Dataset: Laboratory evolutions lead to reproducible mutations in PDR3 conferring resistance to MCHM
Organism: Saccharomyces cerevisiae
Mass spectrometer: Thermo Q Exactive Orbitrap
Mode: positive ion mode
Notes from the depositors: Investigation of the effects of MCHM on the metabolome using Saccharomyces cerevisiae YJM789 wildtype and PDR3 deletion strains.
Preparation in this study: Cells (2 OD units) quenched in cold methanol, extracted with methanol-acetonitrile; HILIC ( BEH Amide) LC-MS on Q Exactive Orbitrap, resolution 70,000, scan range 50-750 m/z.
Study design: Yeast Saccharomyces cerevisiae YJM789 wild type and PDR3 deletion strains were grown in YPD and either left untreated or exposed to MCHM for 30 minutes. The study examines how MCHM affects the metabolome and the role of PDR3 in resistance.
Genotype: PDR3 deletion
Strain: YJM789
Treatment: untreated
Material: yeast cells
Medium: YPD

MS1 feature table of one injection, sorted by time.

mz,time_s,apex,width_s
135.582,143,5.3e5,4
213.124,143,4.3e5,3
405.685,143,3.9e5,4
259.129,143,2.8e5,2
116.573,143,2.7e5,3
127.039,143,2.7e5,16
360.152,143,2.2e5,4
410.184,143,1.7e5,3
382.245,143,1.1e5,4
99.532,143,1.1e5,6
71.061,143,1.1e5,14
99.081,143,9.3e4,10
83.083,143,9.0e4,3
169.086,143,8.6e4,6
287.077,144,1.3e6,4
212.140,144,1.3e6,3
336.228,144,1.0e6,3
448.168,144,6.9e5,3
219.134,144,5.3e5,3
102.079,144,4.6e5,2
610.781,144,4.4e5,3
191.626,144,4.4e5,5
79.077,144,2.4e5,3
217.155,144,2.2e5,3
431.189,144,2.1e5,5
401.287,144,2.0e5,4
127.087,144,2.0e5,3
534.218,144,1.8e5,3
220.137,144,1.8e5,5
318.130,144,1.6e5,4
126.055,144,1.2e5,26
218.140,144,1.1e5,4
402.199,145,1.0e6,4
434.196,145,1.0e6,3
469.715,145,1.0e6,4
505.731,145,7.2e5,3
235.671,145,7.1e5,4
197.092,145,6.7e5,3
558.253,145,6.2e5,2
201.148,145,6.1e5,5
243.091,145,5.9e5,3
342.156,145,5.3e5,2
204.137,145,3.7e5,4
261.037,145,3.4e5,10
582.823,145,2.1e5,4
138.495,145,1.5e5,19
110.017,145,9.3e4,14
247.140,146,1.7e6,3
374.689,146,1.1e6,3
168.082,146,8.3e5,3
152.071,146,5.2e5,3
124.074,146,5.1e5,4
173.202,146,4.5e5,8
373.281,146,4.1e5,4
242.666,146,3.8e5,2
229.658,146,3.7e5,4
123.049,146,3.5e5,18
243.027,146,3.2e5,13
392.186,146,3.1e5,3
225.016,146,3.0e5,11
224.988,146,2.6e5,6
234.957,146,2.1e5,27
195.994,146,1.9e5,17
201.991,146,1.6e5,25
182.093,147,2.2e6,4
140.011,147,1.8e6,55
95.084,147,1.4e6,3
279.128,147,1.3e6,3
252.133,147,1.1e6,5
215.655,147,1.0e6,4
170.093,147,1.0e6,4
108.590,147,6.6e5,3
203.140,147,6.3e5,3
496.762,147,5.8e5,3
140.068,147,5.8e5,5
695.379,147,4.7e5,4
115.597,147,4.1e5,3
264.181,147,2.9e5,3
151.086,147,2.3e5,3
171.993,147,2.0e5,17
123.075,147,1.9e6,4
194.140,147,1.9e6,3
228.663,147,1.8e6,3
132.555,147,1.8e6,3
123.079,147,1.7e6,3
244.658,147,1.6e6,4
193.132,147,1.5e6,3
436.691,147,1.5e6,2
89.507,147,1.2e6,30
112.041,147,1.2e6,3
72.082,147,1.2e6,5
184.619,147,9.4e5,3
359.266,147,8.7e5,3
241.658,147,7.4e5,3
259.140,147,6.8e5,4
261.650,147,6.2e5,3
258.661,147,5.3e5,3
273.168,147,4.8e5,9
54.035,147,4.5e5,5
58.066,147,4.3e5,5
287.172,147,3.5e5,3
127.123,147,3.1e5,5
204.124,147,2.9e5,3
130.086,148,2.4e6,2
130.098,148,2.4e6,3
208.647,148,2.3e6,3
263.174,148,2.0e6,4
301.669,148,1.6e6,3
294.181,148,1.5e6,3
221.642,148,1.3e6,4
86.097,148,1.2e6,4
237.650,148,1.2e6,3
81.045,148,1.2e6,6
168.108,148,1.1e6,3
347.168,148,1.1e6,4
172.121,148,1.0e6,3
461.717,148,9.8e5,5
120.081,148,9.4e5,4
81.521,148,8.9e5,14
250.153,148,8.9e5,3
100.113,148,8.8e5,6
186.124,148,8.7e5,2
243.656,148,8.2e5,2
131.574,148,8.1e5,3
181.108,148,8.0e5,3
251.653,148,7.9e5,2
319.141,148,7.6e5,5
145.577,148,7.4e5,5
199.114,148,7.3e5,5
140.082,148,6.4e5,4
326.183,148,5.8e5,3
122.068,148,4.7e5,3
227.127,148,4.5e5,3
293.184,148,3.9e5,3
207.640,149,1.9e6,3
166.121,149,1.5e6,5
82.053,149,1.3e6,6
65.560,149,1.3e6,5
59.048,149,1.1e6,4
178.059,149,8.3e5,7
743.164,149,7.1e5,5
229.653,149,6.9e5,5
95.061,149,6.7e5,6
357.250,149,6.6e5,3
256.002,149,3.4e5,5
138.582,149,3.2e5,8
85.077,149,2.3e5,4
138.066,149,2.1e5,10
345.225,150,2.4e6,4
523.343,150,2.0e6,4
86.076,150,1.9e6,5
230.621,150,1.9e6,4
106.087,150,1.5e6,4
447.198,150,1.1e6,4
97.069,150,9.9e5,3
73.064,150,8.9e5,4
209.127,150,8.0e5,10
157.108,150,6.6e5,6
185.608,150,5.8e5,7
131.129,150,4.4e5,5
197.101,151,1.9e6,5
168.077,151,1.8e6,9
88.562,151,1.6e6,6
109.076,151,1.3e6,6
60.056,151,1.3e6,4
263.635,151,6.7e5,7
195.129,151,4.4e5,10
358.185,151,3.3e5,3
243.650,151,2.8e5,6
271.104,151,2.5e5,4
160.061,151,1.9e5,13
128.077,151,2.2e6,4
222.614,151,2.1e6,5
257.161,151,2.0e6,5
214.051,151,1.5e6,5
83.058,151,7.7e5,3
444.220,151,4.9e5,3
158.111,151,4.6e5,3
427.095,151,3.3e5,9
235.170,151,3.2e5,138
371.213,151,3.1e5,3
389.251,151,2.7e5,7
114.595,152,1.9e6,5
205.073,152,9.9e5,5
127.069,152,9.7e5,6
192.106,152,8.3e5,7
179.626,152,6.3e5,6
111.056,152,5.3e5,25
327.190,152,4.2e5,6
331.191,152,3.5e5,47
513.314,152,2.3e5,4
450.251,153,1.7e6,5
223.626,153,1.1e6,5
317.219,153,8.4e5,6
137.091,153,6.8e5,3
178.600,153,6.3e5,10
160.074,153,6.0e5,2
613.159,153,3.3e5,6
199.606,153,2.7e5,8
157.103,153,2.2e5,5
218.150,153,2.1e5,3
55.055,153,2.1e5,6
67.055,154,2.3e6,6
72.073,154,1.9e6,6
181.126,154,1.8e6,9
100.592,154,1.8e6,3
101.108,154,1.4e6,6
247.185,154,1.2e6,7
250.153,154,1.0e6,6
408.199,154,9.8e5,5
95.072,154,9.0e5,6
314.674,154,8.9e5,6
391.186,154,8.0e5,4
51.560,154,8.0e5,5
92.586,154,7.8e5,6
156.587,154,6.5e5,6
121.105,154,6.3e5,3
171.574,154,6.0e5,4
389.239,154,5.0e5,10
247.038,154,4.9e5,6
72.070,154,4.3e5,4
236.642,154,4.2e5,11
547.400,154,3.8e5,18
170.093,154,3.7e5,4
447.227,154,3.5e5,4
82.066,154,3.2e5,5
347.138,154,2.9e5,3
446.243,154,2.9e5,3
198.066,154,2.4e5,5
137.091,155,1.1e6,2
81.521,155,9.1e5,3
138.099,155,6.5e5,3
568.837,155,5.8e5,4
361.245,155,5.7e5,9
249.619,155,5.6e5,9
200.632,155,5.5e5,7
131.084,155,4.3e5,5
171.113,155,4.1e5,5
115.586,155,3.9e5,4
312.167,155,3.8e5,6
95.576,155,3.1e5,3
237.637,155,3.1e5,14
214.119,155,2.7e5,7
231.066,155,2.3e5,3
103.579,155,1.8e5,5
126.055,155,1.6e5,6
195.603,155,1.5e6,5
169.595,155,9.1e5,5
338.183,155,7.8e5,4
162.076,155,7.5e5,24
134.094,155,7.3e5,5
361.183,155,6.5e5,5
222.645,155,6.4e5,10
275.071,155,6.4e5,3
201.627,155,6.0e5,15
241.130,155,5.0e5,6
390.198,155,4.7e5,3
258.110,155,4.5e5,12
197.076,155,3.4e5,3
103.132,155,2.4e5,11
459.743,155,2.3e5,5
97.040,155,2.3e5,15
168.017,155,2.2e5,10
104.071,155,2.0e5,7
556.321,156,1.7e6,7
331.209,156,1.3e6,5
121.069,156,9.9e5,6
117.139,156,7.9e5,4
472.707,156,5.8e5,6
260.172,156,3.9e5,4
124.087,156,3.6e5,4
383.720,156,3.3e5,6
230.642,156,3.1e5,10
274.151,156,2.9e5,5
217.105,156,2.4e5,11
380.337,156,2.1e5,7
444.282,156,2.1e5,6
402.246,156,1.9e5,9
164.092,156,1.5e5,5
124.544,156,1.4e5,4
224.606,157,2.3e6,3
144.108,157,2.2e6,7
528.315,157,1.4e6,5
124.096,157,1.2e6,5
167.093,157,6.8e5,3
133.061,157,6.3e5,22
202.119,157,5.7e5,18
448.204,157,4.7e5,3
724.381,157,3.9e5,5
144.609,157,3.6e5,5
261.037,157,3.5e5,21
237.158,157,2.3e5,8
283.140,157,2.3e5,5
600.268,157,2.1e5,3
182.082,157,2.0e5,6
364.342,157,1.8e5,8
156.042,157,1.5e5,5
264.661,158,2.4e6,6
308.687,158,2.3e6,4
202.598,158,1.3e6,4
231.601,158,1.2e6,5
310.177,158,1.2e6,6
143.100,158,1.0e6,10
249.145,158,1.0e6,6
253.117,158,6.8e5,4
272.640,158,6.7e5,4
123.088,158,6.5e5,6
176.105,158,5.3e5,6
526.225,158,5.0e5,2
136.076,158,3.3e5,11
243.027,158,3.1e5,20
132.589,158,2.9e5,6
497.283,158,2.5e5,6
155.592,159,1.3e6,6
411.235,159,1.3e6,4
343.185,159,8.5e5,3
236.648,159,7.3e5,6
188.176,159,7.3e5,9
724.410,159,6.8e5,5
416.196,159,6.3e5,4
472.288,159,4.2e5,7
403.231,159,3.0e5,9
375.236,159,2.7e5,9
573.817,159,2.3e5,3
485.308,159,2.1e5,8
118.123,159,1.9e5,10
239.149,159,1.5e5,6
292.625,159,2.0e6,3
301.667,159,1.3e6,3
242.562,159,1.1e6,4
337.198,159,6.8e5,3
223.635,159,6.5e5,9
397.220,159,5.3e5,5
188.121,159,4.9e5,11
230.630,159,3.8e5,11
178.071,159,3.7e5,20
250.166,159,3.2e5,10
295.161,159,2.7e5,6
272.161,159,2.6e5,4
256.176,159,1.7e5,6
717.890,160,1.5e6,4
319.162,160,1.4e6,4
160.085,160,1.3e6,8
303.203,160,1.2e6,5
438.738,160,1.1e6,3
337.172,160,7.7e5,5
209.637,160,7.2e5,10
553.766,160,6.8e5,4
266.148,160,6.5e5,5
278.676,160,5.4e5,3
235.143,160,4.6e5,4
374.240,160,4.2e5,11
199.624,160,3.9e5,8
180.598,160,3.0e5,4
246.134,160,3.0e5,8
318.130,160,2.1e5,3
188.116,161,2.2e6,8
271.104,161,1.5e6,3
363.711,161,1.5e6,5
379.694,161,1.2e6,4
243.158,161,9.8e5,6
221.109,161,8.9e5,4
209.619,161,6.0e5,6
361.701,161,5.2e5,3
375.224,161,5.0e5,10
177.102,161,4.5e5,3
313.187,161,3.4e5,3
100.076,161,2.3e5,3
222.614,162,1.4e6,3
146.081,162,1.4e6,13
164.111,162,1.2e6,4
347.229,162,1.1e6,6
324.172,162,1.1e6,4
237.619,162,1.0e6,4
192.598,162,1.0e6,4
644.337,162,8.7e5,3
238.640,162,7.5e5,8
252.637,162,6.3e5,5
584.341,162,6.3e5,3
114.563,162,6.1e5,4
198.088,162,4.2e5,4
194.619,162,4.0e5,9
406.225,162,3.9e5,5
655.378,162,3.1e5,4
208.635,162,2.8e5,4
207.111,162,2.6e5,9
384.188,162,2.2e5,6
361.209,162,2.1e5,6
166.595,162,1.8e5,5
601.790,163,1.1e6,2
279.666,163,1.1e6,5
432.246,163,1.1e6,4
194.632,163,9.8e5,6
134.574,163,9.0e5,4
232.603,163,8.7e5,4
554.305,163,8.1e5,4
245.648,163,6.1e5,6
338.176,163,5.8e5,8
625.342,163,5.3e5,3
143.118,163,4.6e5,6
